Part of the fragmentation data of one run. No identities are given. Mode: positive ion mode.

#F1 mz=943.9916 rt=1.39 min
302.928 : 5 | 362.842 : 3 | 397.901 : 7 | 403.800 : 3 | 431.988 : 7 | 509.042 : 3 | 527.938 : 3 | 627.913 : 3 | 719.165 : 4 | 768.000 : 4 | 800.249 : 2 | 854.915 : 2 | 860.542 : 4 | 883.949 : 3 | 890.972 : 4 | 940.919 : 5 | 943.995 : 100

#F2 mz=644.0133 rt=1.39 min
201.105 : 11 | 340.753 : 2 | 361.154 : 8 | 369.124 : 6 | 496.928 : 11 | 602.978 : 4 | 606.041 : 7 | 644.015 : 100

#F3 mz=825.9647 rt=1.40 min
185.949 : 3 | 188.072 : 7 | 205.045 : 3 | 205.102 : 6 | 244.928 : 4 | 245.887 : 9 | 335.911 : 4 | 337.906 : 8 | 341.024 : 6 | 346.929 : 6 | 539.999 : 7 | 573.398 : 4 | 581.942 : 7 | 604.167 : 4 | 622.033 : 25 | 623.054 : 4 | 624.040 : 4 | 673.926 : 4 | 693.933 : 6 | 695.947 : 4 | 822.047 : 4 | 825.967 : 100

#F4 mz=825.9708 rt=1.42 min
188.071 : 4 | 191.942 : 6 | 205.095 : 16 | 207.065 : 4 | 227.002 : 5 | 228.881 : 5 | 228.930 : 6 | 229.921 : 4 | 248.929 : 4 | 263.882 : 6 | 265.891 : 4 | 267.937 : 5 | 274.935 : 7 | 328.944 : 5 | 337.905 : 11 | 355.917 : 5 | 358.883 : 8 | 429.931 : 4 | 581.933 : 8 | 622.026 : 17 | 693.932 : 8 | 825.967 : 100

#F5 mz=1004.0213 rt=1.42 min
83.020 : 3 | 259.069 : 5 | 321.187 : 6 | 379.974 : 3 | 454.913 : 4 | 482.897 : 3 | 509.887 : 7 | 518.841 : 3 | 610.083 : 3 | 713.919 : 3 | 717.776 : 5 | 790.961 : 4 | 846.126 : 4 | 939.261 : 3 | 943.909 : 11 | 943.993 : 100 | 944.247 : 5 | 944.878 : 3 | 944.940 : 3 | 944.999 : 14 | 946.000 : 5 | 946.997 : 3

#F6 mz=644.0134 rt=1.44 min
143.877 : 3 | 285.052 : 6 | 536.193 : 4 | 559.246 : 4 | 588.803 : 6 | 615.909 : 3 | 641.193 : 10 | 644.008 : 100

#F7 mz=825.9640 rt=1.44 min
205.095 : 7 | 245.885 : 7 | 252.917 : 6 | 254.922 : 11 | 258.961 : 11 | 263.891 : 6 | 319.930 : 8 | 333.903 : 8 | 337.897 : 8 | 357.906 : 5 | 361.862 : 6 | 364.934 : 8 | 395.951 : 5 | 449.906 : 6 | 469.924 : 8 | 545.958 : 6 | 622.042 : 18 | 623.037 : 6 | 693.921 : 11 | 695.881 : 8 | 764.966 : 6 | 825.971 : 100

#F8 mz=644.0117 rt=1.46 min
348.073 : 8 | 554.927 : 4 | 567.438 : 4 | 644.009 : 100

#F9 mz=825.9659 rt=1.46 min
175.993 : 4 | 204.929 : 4 | 228.921 : 4 | 235.918 : 4 | 236.961 : 4 | 244.880 : 3 | 245.892 : 5 | 245.946 : 3 | 247.905 : 5 | 247.936 : 4 | 254.929 : 4 | 292.923 : 5 | 337.900 : 8 | 357.903 : 4 | 359.902 : 4 | 467.928 : 3 | 471.887 : 5 | 583.898 : 5 | 693.907 : 4 | 693.972 : 9 | 695.945 : 5 | 825.968 : 100

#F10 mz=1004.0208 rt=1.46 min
323.011 : 6 | 324.953 : 6 | 383.244 : 3 | 413.938 : 5 | 579.965 : 4 | 622.032 : 6 | 703.030 : 3 | 708.049 : 4 | 789.927 : 4 | 789.981 : 10 | 790.038 : 2 | 791.984 : 4 | 909.982 : 2 | 943.864 : 10 | 943.988 : 100 | 944.200 : 4 | 944.902 : 6 | 945.001 : 24 | 945.886 : 3 | 946.019 : 14 | 947.012 : 4

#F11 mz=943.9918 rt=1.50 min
397.023 : 4 | 425.498 : 5 | 480.468 : 6 | 492.814 : 3 | 512.810 : 2 | 607.132 : 6 | 627.948 : 8 | 644.025 : 4 | 664.066 : 5 | 793.127 : 2 | 841.351 : 4 | 852.876 : 5 | 883.710 : 4 | 901.950 : 3 | 941.522 : 3 | 943.997 : 100

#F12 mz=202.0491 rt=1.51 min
87.033 : 4 | 145.069 : 11 | 174.076 : 9 | 178.974 : 7 | 184.019 : 14 | 184.093 : 12 | 184.976 : 7 | 195.992 : 6 | 202.047 : 100

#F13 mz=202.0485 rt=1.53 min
83.089 : 17 | 132.970 : 12 | 155.086 : 22 | 167.206 : 4 | 202.050 : 100

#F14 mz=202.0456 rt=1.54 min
97.063 : 12 | 125.096 : 7 | 159.969 : 13 | 160.944 : 14 | 167.109 : 12 | 173.131 : 16 | 178.971 : 11 | 183.117 : 14 | 202.046 : 100

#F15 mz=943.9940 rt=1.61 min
229.921 : 5 | 246.916 : 1 | 313.893 : 2 | 334.174 : 1 | 335.243 : 3 | 463.770 : 2 | 536.572 : 7 | 545.955 : 6 | 676.021 : 4 | 829.950 : 4 | 882.351 : 2 | 901.861 : 3 | 902.086 : 1 | 909.864 : 2 | 927.178 : 2 | 930.735 : 3 | 943.987 : 100

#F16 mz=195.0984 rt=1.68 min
143.974 : 22 | 171.008 : 13 | 187.022 : 24 | 195.100 : 100

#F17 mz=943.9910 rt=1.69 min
95.006 : 4 | 377.161 : 3 | 468.178 : 4 | 523.905 : 4 | 667.670 : 1 | 677.703 : 1 | 772.799 : 3 | 901.995 : 3 | 940.875 : 5 | 941.039 : 3 | 943.990 : 100

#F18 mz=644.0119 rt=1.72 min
262.933 : 4 | 335.073 : 3 | 391.188 : 9 | 499.167 : 10 | 562.954 : 14 | 586.821 : 9 | 644.012 : 100

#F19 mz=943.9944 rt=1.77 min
229.921 : 3 | 320.918 : 11 | 439.877 : 4 | 489.261 : 3 | 505.008 : 5 | 564.894 : 2 | 583.964 : 3 | 630.874 : 9 | 643.972 : 4 | 644.005 : 4 | 677.969 : 12 | 682.264 : 2 | 789.986 : 3 | 902.962 : 6 | 941.270 : 2 | 941.505 : 6 | 944.004 : 100

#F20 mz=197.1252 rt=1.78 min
120.080 : 11 | 136.072 : 9 | 147.093 : 11 | 169.133 : 27 | 174.942 : 16 | 179.107 : 13 | 197.128 : 100

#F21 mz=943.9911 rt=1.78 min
315.138 : 6 | 387.188 : 4 | 393.307 : 5 | 446.820 : 2 | 677.991 : 6 | 678.935 : 2 | 699.978 : 7 | 700.167 : 7 | 714.135 : 6 | 902.027 : 5 | 943.995 : 100

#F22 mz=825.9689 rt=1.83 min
245.885 : 9 | 254.924 : 5 | 263.888 : 4 | 266.868 : 4 | 271.940 : 4 | 274.928 : 4 | 329.989 : 5 | 337.909 : 11 | 424.912 : 4 | 447.918 : 7 | 449.906 : 7 | 467.940 : 4 | 469.898 : 5 | 581.922 : 12 | 669.993 : 4 | 673.925 : 7 | 693.941 : 9 | 694.954 : 4 | 695.945 : 6 | 822.004 : 4 | 823.028 : 4 | 825.970 : 100

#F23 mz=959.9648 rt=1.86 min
272.939 : 17 | 283.097 : 21 | 331.131 : 12 | 375.205 : 19 | 424.484 : 26 | 433.948 : 16 | 480.488 : 32 | 530.076 : 16 | 555.032 : 13 | 601.945 : 24 | 624.161 : 10 | 659.984 : 11 | 713.839 : 20 | 714.931 : 14 | 715.078 : 14 | 723.339 : 17 | 811.831 : 24 | 825.952 : 13 | 901.987 : 14 | 957.987 : 62 | 958.049 : 32 | 959.974 : 100

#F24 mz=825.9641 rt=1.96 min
227.927 : 4 | 246.888 : 6 | 246.920 : 6 | 265.905 : 10 | 268.882 : 4 | 283.072 : 5 | 306.903 : 4 | 335.900 : 4 | 336.926 : 6 | 337.888 : 6 | 353.909 : 4 | 359.905 : 6 | 362.904 : 5 | 365.143 : 4 | 469.818 : 5 | 492.954 : 6 | 545.942 : 4 | 693.932 : 5 | 694.961 : 5 | 695.950 : 6 | 805.968 : 6 | 825.971 : 100

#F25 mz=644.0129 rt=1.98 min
185.958 : 2 | 189.034 : 9 | 261.126 : 9 | 269.792 : 5 | 299.076 : 8 | 335.077 : 11 | 384.007 : 9 | 386.927 : 9 | 414.271 : 9 | 504.156 : 9 | 511.214 : 10 | 580.131 : 6 | 584.348 : 7 | 644.014 : 100

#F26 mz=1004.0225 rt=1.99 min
84.079 : 27 | 276.922 : 8 | 351.029 : 12 | 369.085 : 9 | 469.275 : 11 | 481.923 : 6 | 510.489 : 16 | 537.187 : 11 | 546.925 : 6 | 563.139 : 8 | 565.057 : 14 | 690.079 : 15 | 710.809 : 9 | 713.941 : 10 | 747.195 : 4 | 902.023 : 4 | 943.983 : 100 | 944.989 : 30 | 947.042 : 10

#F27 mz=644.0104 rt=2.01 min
287.070 : 100 | 295.918 : 42 | 343.103 : 40 | 358.194 : 89 | 359.256 : 82 | 380.955 : 84 | 474.106 : 84 | 490.907 : 88 | 583.317 : 51 | 598.093 : 56 | 603.021 : 33

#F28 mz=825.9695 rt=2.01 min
183.907 : 6 | 233.994 : 7 | 243.897 : 7 | 244.891 : 6 | 245.891 : 25 | 248.914 : 7 | 251.952 : 7 | 254.921 : 7 | 259.933 : 8 | 263.903 : 9 | 265.877 : 7 | 286.888 : 7 | 335.931 : 9 | 337.893 : 16 | 357.898 : 7 | 447.911 : 7 | 581.888 : 8 | 581.928 : 12 | 693.959 : 7 | 695.934 : 15 | 696.001 : 7 | 825.966 : 100

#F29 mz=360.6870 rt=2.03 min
110.072 : 15 | 116.069 : 100 | 129.080 : 16 | 176.116 : 22 | 199.066 : 16 | 207.150 : 28 | 221.139 : 17 | 226.100 : 11 | 227.067 : 15 | 235.121 : 25 | 245.131 : 36 | 250.111 : 24 | 253.136 : 15 | 255.222 : 9 | 263.133 : 13 | 291.154 : 7 | 334.051 : 11 | 334.221 : 13 | 336.101 : 14 | 338.133 : 9 | 338.976 : 11 | 341.176 : 14

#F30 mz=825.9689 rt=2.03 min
175.983 : 5 | 239.103 : 7 | 244.876 : 11 | 245.894 : 15 | 247.889 : 11 | 263.904 : 6 | 339.898 : 8 | 458.996 : 7 | 469.896 : 9 | 581.932 : 20 | 583.936 : 8 | 584.926 : 10 | 602.948 : 5 | 631.056 : 5 | 653.268 : 5 | 675.980 : 5 | 693.953 : 16 | 695.925 : 7 | 695.968 : 7 | 789.991 : 10 | 823.024 : 8 | 825.965 : 100

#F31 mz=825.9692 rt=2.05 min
202.084 : 5 | 215.975 : 5 | 228.912 : 8 | 245.889 : 10 | 261.906 : 6 | 262.885 : 6 | 263.900 : 10 | 266.881 : 10 | 280.971 : 5 | 336.141 : 5 | 337.893 : 7 | 355.906 : 5 | 399.902 : 5 | 469.928 : 8 | 489.922 : 5 | 570.970 : 5 | 581.937 : 6 | 622.023 : 5 | 661.096 : 5 | 693.974 : 6 | 695.946 : 10 | 825.967 : 100

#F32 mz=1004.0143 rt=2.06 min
80.045 : 14 | 81.966 : 6 | 212.214 : 12 | 285.980 : 4 | 313.203 : 9 | 356.172 : 10 | 615.252 : 9 | 670.923 : 10 | 675.226 : 14 | 789.989 : 16 | 836.031 : 7 | 906.297 : 11 | 914.195 : 12 | 942.586 : 3 | 943.993 : 100 | 945.003 : 19 | 945.446 : 3 | 946.015 : 7 | 982.914 : 7

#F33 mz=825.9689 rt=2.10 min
245.889 : 6 | 247.886 : 5 | 262.885 : 5 | 263.900 : 6 | 266.879 : 8 | 280.874 : 7 | 307.141 : 6 | 319.941 : 6 | 337.822 : 7 | 337.901 : 6 | 355.924 : 5 | 357.911 : 8 | 358.906 : 6 | 445.106 : 6 | 447.917 : 7 | 469.915 : 17 | 581.936 : 10 | 583.921 : 6 | 622.028 : 6 | 693.950 : 14 | 789.995 : 6 | 825.977 : 100

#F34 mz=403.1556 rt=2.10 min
197.124 : 8 | 231.128 : 11 | 244.130 : 28 | 246.927 : 9 | 273.151 : 10 | 282.168 : 9 | 338.930 : 7 | 360.237 : 8 | 403.154 : 100

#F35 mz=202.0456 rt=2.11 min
86.096 : 10 | 115.997 : 14 | 162.031 : 17 | 173.124 : 5 | 182.957 : 15 | 183.031 : 15 | 191.008 : 18 | 202.045 : 100

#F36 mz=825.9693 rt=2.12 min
245.896 : 5 | 263.902 : 4 | 264.880 : 5 | 272.949 : 3 | 273.006 : 4 | 337.897 : 4 | 357.922 : 3 | 378.897 : 3 | 399.915 : 3 | 427.218 : 3 | 434.908 : 3 | 454.437 : 3 | 467.927 : 4 | 471.915 : 3 | 539.281 : 4 | 581.933 : 8 | 582.942 : 4 | 583.927 : 3 | 693.955 : 4 | 694.953 : 3 | 711.964 : 4 | 825.968 : 100

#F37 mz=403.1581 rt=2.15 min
157.077 : 13 | 159.970 : 11 | 173.130 : 7 | 199.076 : 8 | 203.062 : 8 | 209.167 : 10 | 227.099 : 6 | 233.042 : 6 | 236.175 : 12 | 244.129 : 24 | 245.131 : 17 | 250.186 : 7 | 261.120 : 10 | 268.106 : 9 | 274.827 : 7 | 282.197 : 7 | 292.056 : 6 | 302.092 : 7 | 353.171 : 6 | 374.113 : 9 | 396.254 : 7 | 403.156 : 100

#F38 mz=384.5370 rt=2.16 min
101.070 : 23 | 110.073 : 70 | 155.091 : 50 | 183.149 : 26 | 199.110 : 29 | 200.114 : 22 | 213.126 : 20 | 215.140 : 36 | 217.120 : 87 | 218.119 : 43 | 235.113 : 37 | 249.102 : 42 | 252.147 : 33 | 252.175 : 28 | 259.136 : 20 | 266.124 : 100 | 296.159 : 52 | 297.159 : 25 | 314.151 : 23 | 315.157 : 41 | 315.182 : 20 | 363.184 : 30

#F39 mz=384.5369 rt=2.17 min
84.045 : 11 | 110.069 : 35 | 183.149 : 23 | 195.117 : 12 | 207.119 : 32 | 211.145 : 14 | 213.120 : 17 | 215.141 : 14 | 217.088 : 11 | 217.119 : 100 | 235.124 : 29 | 244.166 : 39 | 249.101 : 13 | 266.123 : 76 | 267.130 : 12 | 268.136 : 11 | 272.147 : 12 | 286.174 : 27 | 296.159 : 25 | 314.171 : 76 | 315.172 : 24 | 363.168 : 11

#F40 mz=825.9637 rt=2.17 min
175.986 : 6 | 202.815 : 5 | 209.955 : 6 | 227.926 : 5 | 245.854 : 5 | 245.896 : 12 | 246.880 : 5 | 281.915 : 8 | 309.965 : 6 | 337.890 : 6 | 357.912 : 7 | 375.918 : 5 | 407.907 : 6 | 516.967 : 7 | 581.939 : 8 | 582.930 : 7 | 583.912 : 7 | 657.958 : 6 | 684.105 : 6 | 693.931 : 8 | 823.677 : 7 | 825.963 : 100

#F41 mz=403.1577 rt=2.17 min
177.090 : 7 | 206.133 : 12 | 244.129 : 20 | 249.123 : 7 | 291.213 : 5 | 292.050 : 7 | 330.173 : 7 | 335.204 : 8 | 339.220 : 7 | 356.055 : 5 | 369.172 : 5 | 401.276 : 10 | 403.157 : 100

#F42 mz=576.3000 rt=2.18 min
101.070 : 16 | 110.072 : 37 | 155.091 : 20 | 217.114 : 54 | 223.138 : 21 | 226.123 : 17 | 235.111 : 44 | 252.174 : 20 | 266.119 : 43 | 314.168 : 100 | 331.151 : 17 | 337.206 : 18 | 339.214 : 30 | 340.162 : 16 | 350.121 : 22 | 351.136 : 16 | 363.176 : 50 | 376.191 : 24 | 420.717 : 22 | 473.233 : 18 | 534.272 : 17 | 574.308 : 16

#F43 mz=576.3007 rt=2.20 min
110.069 : 21 | 148.044 : 19 | 201.126 : 19 | 217.114 : 59 | 219.102 : 25 | 222.074 : 22 | 229.151 : 18 | 266.127 : 100 | 268.138 : 38 | 294.113 : 18 | 306.108 : 18 | 314.170 : 52 | 322.169 : 23 | 328.141 : 19 | 350.138 : 32 | 358.181 : 19 | 383.236 : 25 | 413.237 : 25 | 428.217 : 22 | 491.234 : 24 | 500.231 : 34 | 521.185 : 20

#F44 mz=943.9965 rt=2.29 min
209.122 : 1 | 492.701 : 5 | 504.192 : 4 | 521.808 : 6 | 522.060 : 5 | 641.150 : 3 | 657.999 : 3 | 661.339 : 6 | 677.981 : 5 | 692.244 : 4 | 735.350 : 5 | 751.237 : 5 | 789.987 : 2 | 793.308 : 3 | 810.615 : 9 | 811.057 : 4 | 858.546 : 2 | 889.203 : 3 | 921.997 : 7 | 927.594 : 2 | 943.992 : 100

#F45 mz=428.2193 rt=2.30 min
126.038 : 20 | 166.118 : 21 | 171.117 : 21 | 217.119 : 79 | 225.113 : 29 | 226.152 : 20 | 235.119 : 29 | 249.102 : 22 | 251.095 : 21 | 252.092 : 23 | 266.127 : 46 | 269.108 : 51 | 294.120 : 22 | 296.161 : 24 | 300.090 : 20 | 310.125 : 28 | 313.185 : 21 | 314.173 : 100 | 397.153 : 22 | 398.180 : 28 | 406.070 : 27 | 414.213 : 27

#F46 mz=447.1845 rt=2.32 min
106.052 : 8 | 187.094 : 16 | 202.123 : 13 | 205.111 : 16 | 229.006 : 9 | 229.133 : 11 | 232.920 : 13 | 249.117 : 16 | 250.815 : 6 | 303.080 : 5 | 362.179 : 28 | 363.177 : 13 | 391.172 : 7 | 412.240 : 8 | 445.200 : 14 | 447.185 : 100

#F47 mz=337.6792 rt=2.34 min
84.046 : 6 | 129.106 : 6 | 141.011 : 4 | 143.119 : 49 | 144.123 : 7 | 147.072 : 11 | 171.115 : 10 | 172.114 : 9 | 174.949 : 5 | 197.064 : 6 | 199.077 : 4 | 233.126 : 6 | 240.143 : 7 | 244.128 : 100 | 245.063 : 6 | 245.136 : 13 | 246.117 : 5 | 261.099 : 5 | 261.130 : 9 | 268.152 : 6 | 276.838 : 5 | 293.153 : 4

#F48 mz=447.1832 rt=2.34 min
86.093 : 9 | 106.049 : 12 | 175.089 : 9 | 187.064 : 11 | 187.113 : 5 | 205.122 : 6 | 254.084 : 8 | 257.101 : 6 | 266.113 : 11 | 276.957 : 5 | 289.036 : 7 | 295.155 : 5 | 296.163 : 6 | 299.175 : 8 | 332.103 : 7 | 339.215 : 6 | 340.200 : 8 | 384.892 : 7 | 389.151 : 6 | 442.168 : 6 | 445.150 : 7 | 447.185 : 100

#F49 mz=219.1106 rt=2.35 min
115.049 : 9 | 119.091 : 3 | 120.084 : 19 | 121.081 : 30 | 172.985 : 6 | 177.018 : 12 | 183.155 : 11 | 191.125 : 11 | 192.993 : 16 | 219.109 : 100

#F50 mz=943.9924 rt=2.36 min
325.029 : 5 | 405.052 : 10 | 415.075 : 5 | 423.127 : 6 | 451.948 : 7 | 532.201 : 6 | 533.268 : 3 | 545.207 : 4 | 550.470 : 7 | 571.140 : 4 | 633.286 : 6 | 643.975 : 4 | 673.231 : 3 | 677.904 : 6 | 690.083 : 6 | 696.322 : 9 | 718.300 : 3 | 749.968 : 4 | 812.594 : 5 | 902.007 : 5 | 943.999 : 100

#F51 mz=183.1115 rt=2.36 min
97.972 : 13 | 121.070 : 6 | 131.968 : 12 | 141.949 : 14 | 148.975 : 12 | 155.119 : 52 | 159.969 : 28 | 183.110 : 100

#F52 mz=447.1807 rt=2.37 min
241.132 : 8 | 249.159 : 10 | 266.114 : 8 | 284.197 : 11 | 359.240 : 7 | 391.953 : 6 | 403.139 : 6 | 408.318 : 7 | 411.290 : 8 | 444.957 : 8 | 445.245 : 6 | 447.182 : 100

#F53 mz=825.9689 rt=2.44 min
149.957 : 7 | 197.162 : 5 | 201.923 : 5 | 212.913 : 5 | 229.909 : 5 | 252.933 : 8 | 263.897 : 22 | 335.898 : 18 | 337.901 : 8 | 354.930 : 6 | 355.903 : 5 | 380.130 : 6 | 411.940 : 6 | 451.178 : 6 | 451.913 : 5 | 467.922 : 7 | 477.974 : 6 | 581.933 : 13 | 693.960 : 6 | 695.944 : 6 | 722.182 : 5 | 825.970 : 100

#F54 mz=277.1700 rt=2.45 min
84.041 : 22 | 85.046 : 16 | 86.098 : 49 | 101.073 : 19 | 102.054 : 20 | 115.089 : 17 | 120.073 : 12 | 126.086 : 13 | 130.050 : 25 | 147.076 : 49 | 169.096 : 13 | 169.130 : 12 | 170.137 : 22 | 183.149 : 79 | 189.068 : 16 | 207.055 : 14 | 211.144 : 88 | 227.099 : 26 | 231.116 : 13 | 244.129 : 100 | 264.204 : 16 | 269.145 : 17

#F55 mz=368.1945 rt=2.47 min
159.086 : 18 | 243.974 : 13 | 280.095 : 4 | 284.141 : 7 | 309.195 : 7 | 323.082 : 8 | 326.009 : 15 | 327.969 : 12 | 328.116 : 10 | 338.207 : 12 | 340.191 : 9 | 368.198 : 100

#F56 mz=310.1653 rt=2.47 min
104.032 : 13 | 104.054 : 95 | 105.055 : 12 | 106.048 : 19 | 125.069 : 8 | 129.104 : 8 | 130.082 : 7 | 201.098 : 21 | 202.091 : 10 | 211.135 : 8 | 217.111 : 7 | 227.136 : 10 | 229.097 : 7 | 244.165 : 100 | 245.124 : 12 | 245.169 : 11 | 247.057 : 17 | 251.116 : 7 | 255.128 : 15 | 271.000 : 12 | 279.131 : 8 | 283.131 : 7

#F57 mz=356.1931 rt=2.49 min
85.028 : 12 | 110.071 : 6 | 169.085 : 12 | 170.038 : 14 | 171.100 : 11 | 186.125 : 7 | 225.079 : 10 | 271.139 : 20 | 290.079 : 5 | 322.739 : 9 | 356.190 : 100

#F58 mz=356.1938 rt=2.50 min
101.111 : 14 | 140.073 : 6 | 152.127 : 7 | 167.117 : 15 | 175.109 : 11 | 183.077 : 9 | 211.139 : 5 | 223.053 : 17 | 244.127 : 9 | 245.126 : 13 | 249.083 : 11 | 252.103 : 6 | 256.165 : 10 | 262.955 : 4 | 271.141 : 21 | 316.844 : 12 | 327.128 : 12 | 331.125 : 13 | 332.999 : 14 | 356.194 : 100

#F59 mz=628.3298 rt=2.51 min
116.075 : 19 | 197.131 : 14 | 226.894 : 25 | 247.934 : 14 | 261.142 : 19 | 284.124 : 77 | 285.100 : 12 | 298.901 : 25 | 301.088 : 20 | 301.158 : 13 | 310.172 : 16 | 318.171 : 13 | 340.227 : 22 | 373.079 : 20 | 382.174 : 17 | 415.214 : 100 | 416.218 : 36 | 439.206 : 16 | 442.215 : 14 | 508.357 : 19 | 553.012 : 17 | 626.295 : 14

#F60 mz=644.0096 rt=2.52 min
147.117 : 22 | 172.125 : 16 | 220.995 : 13 | 235.118 : 24 | 240.096 : 23 | 305.113 : 24 | 314.176 : 21 | 317.172 : 17 | 327.166 : 13 | 339.215 : 23 | 363.701 : 7 | 364.101 : 16 | 380.165 : 12 | 400.176 : 16 | 455.232 : 25 | 455.953 : 19 | 459.233 : 23 | 472.215 : 12 | 602.020 : 20 | 626.149 : 15 | 642.349 : 38 | 644.018 : 100

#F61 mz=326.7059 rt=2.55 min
86.087 : 8 | 86.098 : 10 | 98.983 : 9 | 109.104 : 7 | 115.086 : 8 | 147.076 : 11 | 169.134 : 25 | 175.113 : 8 | 185.164 : 52 | 186.158 : 11 | 197.136 : 17 | 213.165 : 41 | 214.164 : 12 | 226.120 : 10 | 227.103 : 30 | 240.118 : 9 | 244.128 : 100 | 245.140 : 10 | 248.211 : 7 | 285.272 : 7 | 286.194 : 8 | 303.274 : 10

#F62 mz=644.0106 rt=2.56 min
167.083 : 13 | 194.966 : 19 | 199.127 : 12 | 226.087 : 17 | 226.117 : 79 | 241.083 : 13 | 243.150 : 16 | 244.128 : 13 | 280.849 : 16 | 312.187 : 11 | 321.199 : 12 | 355.164 : 31 | 380.860 : 11 | 426.233 : 12 | 437.193 : 17 | 456.212 : 20 | 472.241 : 61 | 473.224 : 22 | 473.258 : 12 | 474.234 : 13 | 642.347 : 69 | 644.019 : 100

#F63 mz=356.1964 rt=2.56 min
90.059 : 9 | 120.082 : 13 | 132.109 : 13 | 173.082 : 10 | 185.174 : 5 | 245.229 : 4 | 259.134 : 9 | 271.141 : 17 | 295.111 : 8 | 296.203 : 9 | 297.135 : 7 | 303.190 : 6 | 317.705 : 14 | 332.076 : 11 | 332.121 : 10 | 354.077 : 8 | 354.244 : 10 | 356.192 : 100

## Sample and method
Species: Staphylococcus aureus
MS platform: maXis
Sample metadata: clinical group: atopic dermatitis; extract: ethyl acetate/methanol 50/50, SPE Oasis HLB; material: bacterial isolate extract
Title: Staphylococcus aureus with Solid Phase Extraction
